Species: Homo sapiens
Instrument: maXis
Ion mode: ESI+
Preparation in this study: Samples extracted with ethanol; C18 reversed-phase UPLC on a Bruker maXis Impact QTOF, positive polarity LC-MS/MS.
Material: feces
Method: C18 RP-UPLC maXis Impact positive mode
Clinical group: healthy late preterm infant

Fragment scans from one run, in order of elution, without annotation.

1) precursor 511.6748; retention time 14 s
MZ: 138.0545 204.0870 245.0511 263.0601 331.0997 347.0966 365.1054 366.1090 367.1094
INTENSITY: 9 4 4 5 4 5 100 16 3

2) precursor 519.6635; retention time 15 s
MZ: 90.9766 104.9937 116.9922 158.9637 172.9793 184.9790 202.9892 203.0523 204.0560 337.1036 338.1077
INTENSITY: 10 4 8 11 16 9 6 100 7 39 10

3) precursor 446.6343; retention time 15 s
MZ: 135.0019 144.9808 158.9969 162.9914 170.9964 177.0072 189.0068 191.0401 193.0022 195.0177 200.0453 203.0508 207.0177 219.0173 237.0260 249.0283 264.0684 265.0212 273.0738 279.0375 281.0710 283.0293
INTENSITY: 22 20 69 19 46 69 100 57 30 21 43 41 36 75 30 30 60 32 21 47 43 34

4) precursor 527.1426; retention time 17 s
MZ: 174.0445 183.0500 192.0553 200.0461 203.0496 245.0519 247.0733 256.0779 257.0771 263.0604 264.0728 265.0821 273.0791 279.0365 281.0690 305.0745 337.1018 346.1104 347.0965 349.1114 365.1054 366.1084
INTENSITY: 13 36 21 18 17 18 17 45 14 22 42 32 29 13 14 16 19 20 43 46 100 15

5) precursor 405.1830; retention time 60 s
MZ: 181.0546 199.0659 217.0764 218.0792 227.0598 235.0865 245.0710 246.0747 263.0819 264.0866 341.1664
INTENSITY: 5 34 100 7 9 32 73 7 39 4 4

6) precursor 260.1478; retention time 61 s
MZ: 107.0869 109.0428 118.0475 125.0972 127.0533 143.1064 144.0634 145.0180 151.0712 155.0384 159.0338 162.0818 171.0867 173.0485 180.0919 181.0535 191.0596 199.0651 217.0764 218.0807 235.0877
INTENSITY: 5 4 25 10 13 4 18 3 9 3 3 13 100 5 58 4 5 26 48 5 10

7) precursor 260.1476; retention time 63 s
MZ: 107.0854 118.0481 121.0673 125.0956 127.0079 127.0521 143.1088 144.0641 145.0186 147.0342 151.0711 159.0351 162.0824 163.0309 171.0869 173.0505 180.0924 181.0551 199.0671 217.0757 218.0800 235.0854
INTENSITY: 7 27 6 11 6 17 5 12 6 5 8 5 10 4 100 7 51 6 29 56 4 11

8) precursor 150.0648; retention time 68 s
MZ: 77.0395 95.0502 96.0552 105.0359 106.0390
INTENSITY: 24 37 5 100 8

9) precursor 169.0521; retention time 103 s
MZ: 68.9998 81.0341 84.9619 97.0308 109.0301 111.0099 126.0336 141.0570
INTENSITY: 17 3 9 3 4 100 32 35

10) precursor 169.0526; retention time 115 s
MZ: 69.0001 84.9624 111.0096 112.0121 126.0330 141.0575 142.0601
INTENSITY: 9 4 100 8 28 36 6

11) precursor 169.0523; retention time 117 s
MZ: 69.0003 81.0361 84.9616 108.0225 109.0313 111.0097 112.0121 124.0180 126.0332 141.0573
INTENSITY: 10 8 10 3 4 100 6 4 28 32

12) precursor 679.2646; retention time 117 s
MZ: 337.1105 338.1150 365.1428 366.1454 367.1499
INTENSITY: 53 10 100 22 4

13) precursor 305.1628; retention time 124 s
MZ: 105.0339 122.0378 137.0626 149.0645 153.0727 181.0570 305.1633
INTENSITY: 2 2 22 1 1 1 100

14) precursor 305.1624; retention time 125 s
MZ: 105.0367 122.0381 137.0627 138.0668 149.0630 150.9877 153.0713 155.0379 181.0640 197.0183 214.9648 215.0250 305.1630
INTENSITY: 1 2 20 3 1 1 1 1 1 1 1 1 100

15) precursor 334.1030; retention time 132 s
MZ: 105.0358 149.0626 150.0663
INTENSITY: 26 100 10

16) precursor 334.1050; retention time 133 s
MZ: 105.0356 149.0627 150.0660
INTENSITY: 25 100 13

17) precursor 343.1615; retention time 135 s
MZ: 105.0364 106.0392 125.0612 153.0580 154.0642 163.0790 164.0835 170.0625 185.0847
INTENSITY: 100 5 13 37 17 72 9 6 62

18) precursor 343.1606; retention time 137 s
MZ: 105.0360 106.0377 125.0627 153.0581 154.0676 163.0782 164.0811 170.0612 181.0541 185.0843
INTENSITY: 100 6 11 32 11 91 6 4 8 57

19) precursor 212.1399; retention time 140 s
MZ: 77.0411 95.0508 99.0455 105.0367 106.0415 135.0818 149.0629 150.0650
INTENSITY: 7 21 7 100 6 5 43 9

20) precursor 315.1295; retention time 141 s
MZ: 102.0940 105.0361 123.1198 149.0629 150.0670 259.1208
INTENSITY: 13 31 5 100 8 3

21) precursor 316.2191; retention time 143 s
MZ: 102.0939 105.0362 106.0398 115.0422 123.1198 149.0629 150.0661 259.1203 316.2179
INTENSITY: 22 38 3 3 12 100 11 7 5

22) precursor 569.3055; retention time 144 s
MZ: 86.0981 164.1107 186.1167 194.1237 196.1373 197.1416 210.1163 212.1326 230.1444 245.1914 277.1989 323.2042 324.2072 325.2125 337.1131 353.2165 354.2188 371.2273 372.2298 389.2370 533.2834 551.2926
INTENSITY: 5 11 4 4 30 6 4 5 12 14 6 100 18 4 7 18 4 22 5 14 9 4

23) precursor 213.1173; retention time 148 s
MZ: 77.0415 79.0580 84.9623 95.0546 103.0570 105.0366 105.0739 106.0416 107.0525 108.0540 115.0587 119.0589 123.0476 124.0530 137.0637 147.0471 149.0623 150.0664 152.0532 163.0799 167.0748 168.0785
INTENSITY: 15 11 9 9 9 100 7 15 19 6 7 6 13 7 8 7 41 7 8 7 83 10

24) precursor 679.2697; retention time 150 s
MZ: 337.1135 338.1181 365.1453 366.1497 367.1509
INTENSITY: 49 12 100 25 3

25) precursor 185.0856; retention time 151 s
MZ: 83.0533 95.0154 95.0524 97.9714 99.0474 109.0685 110.0394 111.0468 113.9662 121.0414 125.0626 126.0663 127.0415 139.0419 140.0450 141.0571 153.0583 154.0666 155.0370 155.0673 169.0477 170.0614
INTENSITY: 7 41 7 6 13 8 63 49 5 6 100 6 42 72 10 9 40 47 16 10 5 5

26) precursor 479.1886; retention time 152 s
MZ: 97.0320 153.0586 167.0743 170.0635 178.0678 182.0611 184.0783 185.0849 194.0623 195.0680 197.0854 209.0861 210.0897 221.0863 223.1016 227.0969 228.1005 235.1028 251.0987 251.1321 263.0988 281.1091
INTENSITY: 12 24 59 18 24 20 12 88 78 25 80 100 12 13 11 66 11 14 27 39 38 26

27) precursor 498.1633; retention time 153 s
MZ: 87.0469 97.0332 115.0407 133.0541 149.0648 153.0596 154.0650 167.0738 170.0625 185.0855 186.0869 194.0646 197.0865 209.0850 227.0966 263.0961 268.0721 281.1104 283.1595 337.1107 403.1001 471.1195
INTENSITY: 4 4 4 5 3 16 8 5 9 100 6 7 9 10 9 4 3 6 7 4 3 4

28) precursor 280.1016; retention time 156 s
MZ: 92.0525 93.0575 95.0630 108.0475 109.0509 110.0631 122.0748 123.0816 124.0903 125.0932 156.0157 157.0181 186.0380 204.0493 205.0518 213.1193
INTENSITY: 37 4 4 56 5 5 8 3 100 9 48 4 13 62 6 20

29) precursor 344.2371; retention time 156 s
MZ: 87.0494 89.0627 90.0668 95.0513 105.0368 106.0403 133.0896 134.0931 163.0799 164.0821 177.1171 185.0830 195.1234 215.0305 221.1488 279.1080 283.1813 327.2125 328.2194
INTENSITY: 4 100 4 4 91 7 87 7 85 10 18 3 3 3 3 3 3 13 15

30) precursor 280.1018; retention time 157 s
MZ: 92.0526 93.0575 95.0635 108.0476 109.0511 110.0632 122.0746 123.0820 124.0905 125.0762 125.0931 156.0158 157.0185 186.0386 204.0494 205.0516 213.1194
INTENSITY: 37 4 4 59 5 5 8 4 100 4 8 47 4 13 58 5 19

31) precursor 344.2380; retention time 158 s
MZ: 87.0473 89.0628 90.0657 105.0363 107.0710 133.0897 134.0940 149.0643 163.0793 164.0854 177.1168 239.1532 283.1842 327.2106 328.2158
INTENSITY: 4 100 7 64 3 66 6 5 66 8 22 6 5 11 7

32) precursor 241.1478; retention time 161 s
MZ: 105.0361 111.0335 121.0681 126.0577 127.0620 149.0992 163.0786 217.0776 241.1490
INTENSITY: 25 8 6 100 5 8 9 6 36

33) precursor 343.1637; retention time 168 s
MZ: 105.0138 105.0368 106.0407 120.0828 149.0626 163.0799 164.0852 241.0812 285.0728 341.2148
INTENSITY: 5 100 8 4 6 97 12 4 3 3

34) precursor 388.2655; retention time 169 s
MZ: 70.0696 87.0477 89.0629 105.0348 131.0732 133.0895 134.0934 177.1172 178.1182 204.0478 215.0247 221.1426 279.0981 327.2120 371.2392
INTENSITY: 13 5 81 4 5 100 5 30 4 4 4 6 6 5 14

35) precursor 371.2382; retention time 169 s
MZ: 84.9638 89.0629 90.0654 105.0378 107.0736 133.0896 134.0922 149.0641 177.1184 187.0298 188.0401 205.0454 209.0473 215.0331 227.0658 245.0742 283.1843 371.2346
INTENSITY: 5 100 5 6 5 64 5 10 17 11 3 10 4 5 12 8 4 4

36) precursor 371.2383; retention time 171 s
MZ: 84.9639 89.0630 99.0473 102.9743 105.0372 117.0559 133.0895 169.0181 179.0094 187.0322 205.0458 215.0262 227.0658 233.0816
INTENSITY: 13 100 12 5 10 5 66 7 6 8 8 10 11 6

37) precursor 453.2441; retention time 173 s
MZ: 149.0647 181.0568 225.1195 233.0745 239.1321 251.1289 391.2133 435.2333 436.2338 437.2353 451.2296 453.2439
INTENSITY: 6 2 2 2 3 2 3 70 11 3 16 100

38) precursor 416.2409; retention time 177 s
MZ: 81.0728 84.0843 99.0468 102.0947 115.0422 123.1208 124.1218 145.0556 149.0642 159.0705 176.0988 202.1132 216.1295 217.1345 233.0845 242.1482 416.2427
INTENSITY: 6 3 7 10 12 27 4 5 5 31 3 15 100 11 4 8 19

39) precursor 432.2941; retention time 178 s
MZ: 87.0470 89.0627 90.0668 107.0740 133.0902 134.0924 177.1174 221.1460 249.0717 327.2113 415.2670 416.2704
INTENSITY: 6 80 3 4 100 7 33 5 5 4 15 4

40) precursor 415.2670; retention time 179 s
MZ: 87.0471 89.0626 90.0656 102.0952 115.0446 123.1199 133.0898 134.0959 145.0546 159.0703 162.0820 177.1178 202.1136 203.1161 216.1299 228.1284 239.1338 249.0725
INTENSITY: 7 100 5 3 4 15 69 7 17 8 3 21 66 8 20 6 10 10

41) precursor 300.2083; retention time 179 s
MZ: 81.0747 84.0845 102.0946 105.0368 115.0435 123.0854 123.1207 130.0513 139.0577 145.0538 159.0694 193.1448 197.0198 202.1134 203.0650 203.1142 213.0507 215.0309 216.1291 228.1310 231.0628 249.0759
INTENSITY: 22 8 75 10 10 8 55 7 9 48 17 13 10 100 10 13 25 15 28 9 46 27

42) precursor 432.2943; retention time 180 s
MZ: 89.0629 90.0677 103.0420 107.0770 130.0680 133.0900 134.0936 150.9968 151.0428 177.1178 178.1212 185.0577 189.0972 203.0628 213.0528 221.1448 231.0620 249.0722 261.1154 415.2702
INTENSITY: 100 4 4 3 8 87 5 3 4 32 3 3 3 5 4 3 8 10 3 13

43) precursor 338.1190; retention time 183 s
MZ: 105.0368 105.0737 116.0740 175.0312 197.0189 197.0559 215.0288 217.0836 219.1570 225.0654 233.0747 235.0933 237.1680 285.0757 338.1192
INTENSITY: 40 26 28 25 26 31 28 53 22 22 21 84 26 22 100

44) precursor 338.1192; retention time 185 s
MZ: 99.0483 105.0365 124.0819 149.0594 181.0505 215.0261 215.0635 217.0837 235.0961 338.1208
INTENSITY: 19 55 17 26 21 23 17 27 21 100

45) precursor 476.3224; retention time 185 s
MZ: 89.0631 133.0901 134.0940 177.1178 221.1455 265.1495 267.1667 415.2684 459.2947 460.2987
INTENSITY: 63 100 9 43 9 3 5 6 16 5

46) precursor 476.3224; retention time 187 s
MZ: 87.0477 89.0633 107.0738 131.0727 133.0906 134.0939 175.1026 177.1177 178.1214 216.1306 221.1458 415.2667 459.2953
INTENSITY: 6 100 4 3 100 5 4 38 5 5 4 4 15

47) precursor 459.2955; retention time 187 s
MZ: 87.0473 89.0628 90.0659 133.0902 134.0970 149.0641 177.1178 233.0857 249.1203 259.0919
INTENSITY: 8 100 5 63 9 4 17 5 7 4

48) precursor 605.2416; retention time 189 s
MZ: 149.0639 163.0806 167.0762 181.0538 219.1098 249.1198 263.1328 265.1131 265.1504 267.1663 291.1305 293.1455 307.1595 337.1160 359.1803 365.1482 366.1531 389.1378 444.1933 445.1967 446.2077 605.2422
INTENSITY: 8 15 18 19 6 20 11 5 7 14 38 12 9 32 7 65 10 7 6 20 10 100

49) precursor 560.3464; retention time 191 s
MZ: 87.0469 89.0630 99.0472 111.0488 125.0640 129.0594 133.0908 137.0674 149.0634 155.0759 177.1184 181.0567 199.1025 249.0829 249.1175 261.1398 287.1554 305.1700 337.1162 365.1484 543.3202 544.3217
INTENSITY: 18 33 22 32 10 17 88 10 10 56 18 19 13 10 11 12 11 10 100 15 46 13

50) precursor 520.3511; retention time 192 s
MZ: 87.0478 89.0631 90.0668 133.0903 134.0938 177.1183 221.1459 337.1191 459.2968 503.3226 504.3265 520.3520
INTENSITY: 3 55 3 100 8 40 8 4 3 19 4 4

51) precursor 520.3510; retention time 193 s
MZ: 87.0475 89.0633 90.0660 133.0905 134.0926 175.1025 177.1175 221.1462 337.1162 503.3230 504.3279
INTENSITY: 7 78 6 100 8 3 34 8 5 17 5

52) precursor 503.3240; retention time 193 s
MZ: 87.0462 89.0632 90.0666 107.0741 133.0909 134.0935 149.0632 177.1179 181.0550 221.1433 235.0916 251.1288 261.1200 263.1346 265.1102 265.1510 283.1784 337.1152 500.2265
INTENSITY: 9 100 4 4 95 8 6 28 8 5 4 4 6 3 3 12 4 5 4

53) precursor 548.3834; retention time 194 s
MZ: 89.0630 133.0902 149.0620 177.1174 178.1219 181.0533 233.0867 267.1626 291.1317 293.1425 307.1299 307.1617 323.1538 337.1171 338.1171 339.1219 365.1483 476.2643 503.3246 548.3809
INTENSITY: 14 27 5 15 4 5 8 3 4 4 4 9 4 100 19 3 3 3 11 13

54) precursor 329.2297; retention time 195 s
MZ: 70.0691 85.0322 95.0894 105.0376 109.1049 112.0904 116.0742 119.0892 130.1022 137.1006 149.0646 154.1281 155.1122 156.1157 158.0983 175.1250 176.1263 208.1757 251.1837 270.1806 312.2019 329.2303
INTENSITY: 6 5 20 21 11 9 15 8 11 15 62 4 100 9 26 48 3 4 5 6 4 47

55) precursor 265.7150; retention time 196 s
MZ: 70.0687 88.0795 100.0796 105.0737 107.0894 110.1013 112.1163 119.0900 126.0964 145.1069 147.1210 159.0862 161.1387 198.1638 205.1712 206.1793 207.1691 213.1713 214.1787 215.1855 235.1832 244.1887
INTENSITY: 20 27 7 8 10 8 11 6 11 6 6 6 9 84 14 33 34 8 19 15 100 49

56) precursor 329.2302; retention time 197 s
MZ: 95.0893 105.0369 109.1051 116.0750 130.1026 137.0646 137.0998 149.0648 151.0813 155.1118 158.0982 161.0659 175.1252 189.0962 195.0888 221.1017 225.0988 227.1140 253.0943 253.1324 285.1206 329.2301
INTENSITY: 15 31 9 11 8 27 13 100 19 69 13 6 36 7 8 6 7 14 13 9 7 34

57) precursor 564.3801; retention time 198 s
MZ: 87.0477 89.0635 131.0750 133.0908 134.0942 175.1034 177.1185 178.1223 221.1462 265.1734 337.1170 547.3521 548.3533 564.3835
INTENSITY: 5 66 4 100 7 4 40 5 8 3 7 21 4 5

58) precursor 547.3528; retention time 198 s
MZ: 87.0488 89.0635 90.0683 131.0750 133.0908 134.0954 177.1182 178.1238 181.0553 221.1446 233.0853 307.1639 337.1164 338.1197 545.2205
INTENSITY: 7 74 3 5 100 9 28 4 5 5 6 4 34 8 8

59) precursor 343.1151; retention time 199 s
MZ: 97.0318 105.0374 106.0408 130.1280 140.0523 153.0600 155.0751 163.0807 164.0847 171.0718 181.0560 182.0594 225.1183 341.2050
INTENSITY: 3 41 3 8 11 6 5 39 5 4 100 9 4 4

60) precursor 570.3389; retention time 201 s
MZ: 149.0656 163.0843 167.0777 181.0579 181.0914 219.1103 249.1208 267.1655 268.1713 283.1292 301.1431 311.1243 319.1562 323.1580 325.1730 329.1392 337.1145 361.1766 365.0312 405.1704 527.3034 570.3397
INTENSITY: 4 4 4 5 4 4 17 34 8 6 30 4 5 8 8 43 8 6 4 4 5 100

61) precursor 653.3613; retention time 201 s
MZ: 337.1172 338.1220 653.3610
INTENSITY: 32 7 100

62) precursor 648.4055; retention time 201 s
MZ: 87.0475 89.0633 99.0474 111.0480 131.0743 133.0909 149.0653 155.0763 173.0868 175.1033 177.1183 181.0574 199.1051 221.1466 239.1574 287.1591 305.1717 337.1171 338.1201 631.3785 632.3831 648.4009
INTENSITY: 7 17 6 7 4 41 8 15 4 5 17 5 4 4 4 4 5 100 11 19 7 4

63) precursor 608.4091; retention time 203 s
MZ: 87.0479 89.0635 131.0736 133.0910 134.0946 175.1036 177.1186 178.1223 221.1475 265.1734 267.1664 268.1697 365.1487 591.3811 592.3839 608.4088
INTENSITY: 4 50 4 100 6 4 47 4 9 4 42 7 7 23 7 8
